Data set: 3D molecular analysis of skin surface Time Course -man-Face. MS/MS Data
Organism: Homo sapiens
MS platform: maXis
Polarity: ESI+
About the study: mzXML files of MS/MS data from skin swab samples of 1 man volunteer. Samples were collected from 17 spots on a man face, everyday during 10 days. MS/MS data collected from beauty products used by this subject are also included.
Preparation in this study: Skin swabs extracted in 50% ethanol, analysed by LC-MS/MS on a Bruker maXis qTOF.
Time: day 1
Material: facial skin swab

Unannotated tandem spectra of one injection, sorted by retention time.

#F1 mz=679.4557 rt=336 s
>33%	322.272,679.464
8-33%	337.097,323.276,365.136,379.228,239.992,475.417,568.881,371.081,520.265,215.907,325.280,479.169,677.363,339.202,362.214,367.251,594.216,315.077
<8%	364.232,660.401,676.398,339.107,333.188,546.389,648.351,324.257,616.219,338.108,566.311,612.376,545.361,641.362,370.301,536.879

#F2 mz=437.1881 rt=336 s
>33%	202.984,343.136,140.142,227.214,280.326,415.175,311.143,432.184,231.164,323.267,321.247,210.179,228.208,342.141,182.971,418.923,369.087,412.123,238.136,291.030,435.241,399.081,418.202,417.209,433.152,226.878,115.077
8-33%	331.189,229.756

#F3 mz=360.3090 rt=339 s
>33%	360.308,255.229,132.103
8-33%	204.046,305.197,340.299,268.318,344.316,255.140,225.851,321.147,345.129,358.290,106.049,111.955,255.255,358.342,149.051,269.218,102.092,300.290,325.247,340.156,357.717,295.204,317.161,341.136,265.178,130.121
<8%	307.248

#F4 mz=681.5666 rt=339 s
>33%	322.267,323.271
8-33%	295.176,252.268,581.280,290.907,678.434,679.462,635.096,642.435,338.297,344.120,383.261,593.377,352.238,679.383,301.284,673.601,681.569,239.040,312.116,417.177,245.212,368.453,419.289,561.367,625.273,355.282,382.268,438.320,611.342,661.409,663.363,239.154,333.330,337.284

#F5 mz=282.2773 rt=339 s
>33%	282.279
8-33%	266.279,252.266
<8%	152.111,191.870,182.778,207.209,220.937,175.147,190.867,209.107,247.248,253.274,264.282,111.117,133.096,165.140,263.230,265.276,198.198,243.243,193.002,193.785,199.183,243.073,151.141,227.139,108.885,262.250,221.173

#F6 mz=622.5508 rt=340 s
>33%	322.272,323.271
8-33%	601.291,329.233,557.052,229.096,620.282,593.785,619.342,473.739,617.628,181.129,619.298,340.281,556.850,337.107,298.145,353.098,593.067,339.250,261.178,354.300,374.287,433.206,563.194,565.303,605.383,619.430,579.315,131.083,319.224,300.286,393.218,378.321,425.728,233.105

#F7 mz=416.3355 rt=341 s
>33%	416.337
8-33%	399.242,414.709,355.132,336.302,117.071,378.124,245.823,307.206,119.087,136.075,332.183,414.331,340.255,355.215,373.101,232.935,369.887,215.182,350.653,413.369,414.162,385.665,240.986,269.196,372.303,229.144,333.203,402.232,413.263
<8%	357.247,381.347,356.194,414.255,382.444

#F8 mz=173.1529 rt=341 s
>33%	173.150,148.976,112.952,131.930
8-33%	154.964,166.024

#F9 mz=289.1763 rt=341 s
>33%	289.181
8-33%	261.088,287.211,209.193,212.096,287.172,287.314,220.934,185.107,270.274
<8%	269.258

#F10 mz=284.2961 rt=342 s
>33%	282.282,267.287,269.202
8-33%	217.113,240.232,284.292,137.124,266.275,282.195,266.171,251.201,254.232,203.175,281.327,138.041

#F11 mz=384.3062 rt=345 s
>33%	343.131,384.308
8-33%	344.130,325.204,382.292,315.195,281.938,189.166,352.265,129.097,314.205,381.339,345.171,382.253,319.188,345.126,349.283,289.132,288.847,343.018

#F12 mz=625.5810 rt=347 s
>33%	324.283,623.359,325.289
8-33%	623.891,323.275,121.102,337.229,326.299,241.038,513.325,321.174,189.972,383.893,302.079,571.276,623.801,579.018,343.139,531.236,619.340,380.123,386.291,436.239,623.269,144.937,473.275,497.193,323.215,453.233,533.380,187.021,567.258,595.862,145.957,322.250,349.231

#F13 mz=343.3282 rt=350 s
>33%	343.333,282.278
8-33%	279.201,291.226,230.861,305.252,240.225,300.704,313.084,340.259,146.988,325.161,216.850,225.187,270.157,294.165,341.258,326.300,109.099,249.177,211.172,255.226,327.297,213.865,328.298,224.128,285.754
<8%	214.197,322.954

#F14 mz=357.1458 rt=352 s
>33%	355.151,357.150
8-33%	243.137,275.806,285.148,281.948,291.182
<8%	259.146,297.208,355.271,142.936,355.106,339.191,104.869,234.895,313.170,257.176,346.369,231.067,313.197,254.222,154.009,314.193,340.207,319.188,256.175,353.046

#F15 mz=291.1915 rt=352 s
>33%	291.192
8-33%	271.221,288.709,163.146,220.041,250.756,179.011,289.138,217.064,288.756,286.949
<8%	275.201,223.774

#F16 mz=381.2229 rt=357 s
>33%	381.223
8-33%	339.910,145.128,289.152,291.842,293.040,379.212,219.195,293.213,265.074,235.130,329.771,338.158,358.210,359.168,160.980,363.264,291.927,316.176,370.668,323.179,364.164
<8%	356.134,376.747,239.138,359.885,251.024

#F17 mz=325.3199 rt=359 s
>33%	325.322,281.296
8-33%	114.116,141.100,131.081,185.090,308.135,211.132,223.973,283.340,269.130,239.203,121.100,126.105,227.202,152.079,211.109,139.126,271.106,110.972,296.152,210.207,284.097,244.141,301.115,307.258,309.268,100.897,238.115,243.144,309.223
<8%	310.298,301.958,285.276,310.929

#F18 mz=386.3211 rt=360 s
>33%	386.325
8-33%	327.249
<8%	269.000,315.660,244.876,343.139,384.189,352.321,152.986,317.190,272.071,342.204,95.083,321.204,133.103,269.228,311.688,270.258,90.881,243.116,226.054,382.668,338.166,250.942,298.805,329.262,155.108,324.025,384.068,271.113,369.221,328.261,275.208,370.308,370.960

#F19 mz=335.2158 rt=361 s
>33%	335.220,253.212,333.203
8-33%	139.140,243.085,182.780,164.076,322.886,293.214,218.197,265.120,312.933,131.088,297.084,247.167,251.895,244.997,327.135,134.092,254.213,182.041,325.323
<8%	313.979,210.953,313.081

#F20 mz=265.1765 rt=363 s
>33%	265.179,263.125
8-33%	141.131,247.204,263.195,259.126,223.128,149.136,232.215,207.211,221.188
<8%	186.871

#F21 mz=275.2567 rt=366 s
>33%	135.117,131.070,129.106,108.087,153.090,181.116,273.152,121.098,255.172,273.106,235.163,273.267,259.203,273.188,188.986
8-33%	104.114

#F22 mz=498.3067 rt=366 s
>33%	498.306
8-33%	337.383,496.275,125.108,465.286,359.204,361.185,121.984,495.330,197.135,487.821,162.111,289.162,494.694,357.262,133.096,236.156,417.246,483.256,221.132,395.146,415.159,496.355,322.740,487.144,492.982,336.331,399.168,416.117

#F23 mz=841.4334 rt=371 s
>33%	443.204,487.230,444.197
8-33%	761.483,341.273,341.268,422.347,294.097,147.087,760.456,762.468,211.876,386.334,639.351,763.363,270.176,394.268,341.941,142.939,329.179,385.292,347.188,367.273,481.660,487.282,771.860,258.006,386.298,445.204,490.228,342.262,501.360,238.194,341.372,199.087,486.885

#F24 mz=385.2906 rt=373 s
>33%	385.290
8-33%	201.140,265.214,209.153,342.160,383.266,211.155,266.015,383.327,185.148,358.214,366.340,321.286,194.012,265.152,383.226
<8%	288.130,289.162,341.155

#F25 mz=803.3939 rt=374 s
>33%	487.228,803.406,488.231
8-33%	490.246,801.470,243.237,486.297,481.206,487.403,801.528,643.975,339.154
<8%	254.864,407.269,773.636,785.472,520.034,719.418,491.256,755.306,303.149,333.210,367.278,489.312,487.337,420.284,490.881,475.725,489.235,748.528,313.211,324.344,385.337,415.248,509.320,556.211

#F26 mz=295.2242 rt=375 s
>33%	295.224
8-33%	293.208,179.149,231.167,163.110,242.192,123.110,122.103,180.147,221.162,251.217,293.128,277.230,255.271,173.135,193.165,279.232,128.063,195.131,259.198,243.197
<8%	237.216,161.139,250.174

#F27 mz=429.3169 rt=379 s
>33%	429.316
8-33%	111.115,351.175,412.228,349.097,388.857,386.173,363.238,426.299,138.088,427.305
<8%	392.184,414.312,193.926,365.129,330.234,311.252,409.207,421.440,341.122,407.136,367.128,401.326,427.097,344.842,412.689,391.125,295.104,317.204,371.143,386.232,180.054,212.987,309.282,396.449,414.247

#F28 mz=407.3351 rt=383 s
>33%	339.159,407.332,239.149
8-33%	301.277,377.694,133.087,117.090,309.165,294.196,275.971,293.210,135.059,340.168,177.114,354.195,360.039,363.302,270.111,307.230,213.222,293.195,341.166,405.179,136.037,369.164,405.315,258.246,405.251,136.995,257.252
<8%	261.174,251.049,368.117

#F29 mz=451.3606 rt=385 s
>33%	133.086,284.178,224.188,221.131,339.143,283.179,152.101,431.265,146.995,343.217,137.145,317.221,161.132,363.315,431.317,432.320,258.259,433.293,117.090,187.143,275.231,301.280,315.123,449.293,132.986,213.231,214.226,127.146,257.246,336.119
8-33%	177.114,213.068,431.137,392.177,393.356,158.004

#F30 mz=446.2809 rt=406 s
>33%	446.285
8-33%	443.325
<8%	444.331,221.147,111.117,380.250,285.878,351.191,144.075,227.175,234.858,444.429,218.112,381.953,135.106,177.115,430.394,352.190,380.768,343.298,224.787,443.276,283.926,437.224,110.100,362.218,426.320,316.727,399.327

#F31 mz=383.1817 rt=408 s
>33%	383.185
<8%	142.940,367.357,215.892,370.933,253.151,380.747,317.195,145.095,102.942,359.227,380.015,268.879,109.966,381.321,131.056,265.139,311.273,371.335,292.706,310.259,259.774,347.158,364.361,258.771,114.120,226.114,381.344,255.112,281.246,183.111,218.141,304.255,331.251,342.211,318.712

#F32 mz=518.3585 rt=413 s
>33%	356.224,354.228,356.728,297.238,358.432,451.358,414.437,459.752,375.215,345.795,361.362,490.303,233.123,156.049,205.157,493.813,510.600,301.211,333.115,339.954,364.164,406.273,501.913,513.546,433.169,507.013,510.933,515.907,383.173,384.076,459.718,501.734

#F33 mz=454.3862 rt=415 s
>33%	454.389
8-33%	385.278,385.174,452.395,335.076,95.083,325.186,331.729,203.094,438.337,191.991,97.104,343.220,400.959,297.180,371.159,205.125,304.214,365.167,434.363,451.367
<8%	451.933,297.293,240.285,428.002,267.911,371.071,379.154,386.158,435.334,394.411

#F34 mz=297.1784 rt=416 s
>33%	297.180
8-33%	123.114,235.241,283.268,217.193,179.147,245.228,91.049,199.160,226.944,277.209,239.238,240.828,263.235,139.145,253.255,257.996,281.250,295.156
<8%	158.959,113.129,265.207,282.289,295.217,147.118,282.265,103.853,137.852,266.781,252.236

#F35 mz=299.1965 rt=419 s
>33%	297.175,257.184,297.239,151.148,165.898,225.199,117.069,155.140,263.233,171.140,245.215,153.131,239.234,120.094,195.067,277.202
8-33%	272.037,178.894,210.756,225.178,264.164,106.936,122.973,297.211,209.181,202.231,283.336,224.208
<8%	106.985

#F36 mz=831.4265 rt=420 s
>33%	427.208,831.437
8-33%	428.215,429.205,276.193,652.736,637.395,652.055,672.439,731.495,827.554,142.938,417.136,570.933,786.504,404.678,689.348,347.258,462.170,430.109,750.898,765.987,405.852,467.190,827.445,97.959,312.369,430.311,501.155,677.009,752.481,755.388,658.633,463.283,515.261,400.007

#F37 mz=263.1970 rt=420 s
>33%	263.198,214.879
8-33%	261.000,261.110,148.956,252.872,228.199

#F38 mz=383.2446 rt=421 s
>33%	107.066,381.297,124.991,381.265,106.950,147.940,155.016,303.292,367.368,317.129
8-33%	113.976,108.073,356.201,297.180,162.019,279.161,343.172,319.842,381.389,220.871,242.929,340.214,366.377,237.139,253.151,219.027,237.117,360.402,320.918,344.187
<8%	102.065

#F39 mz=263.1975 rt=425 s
>33%	263.197,223.206
8-33%	261.207,183.176,259.101,134.041,245.249,261.138,181.062,247.248,99.050,224.179

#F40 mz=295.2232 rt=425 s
>33%	295.221
8-33%	293.212,207.180,251.203,293.247,123.116,243.215,133.016,252.199,249.230,129.058,99.903,108.062,133.098
<8%	252.221,138.152
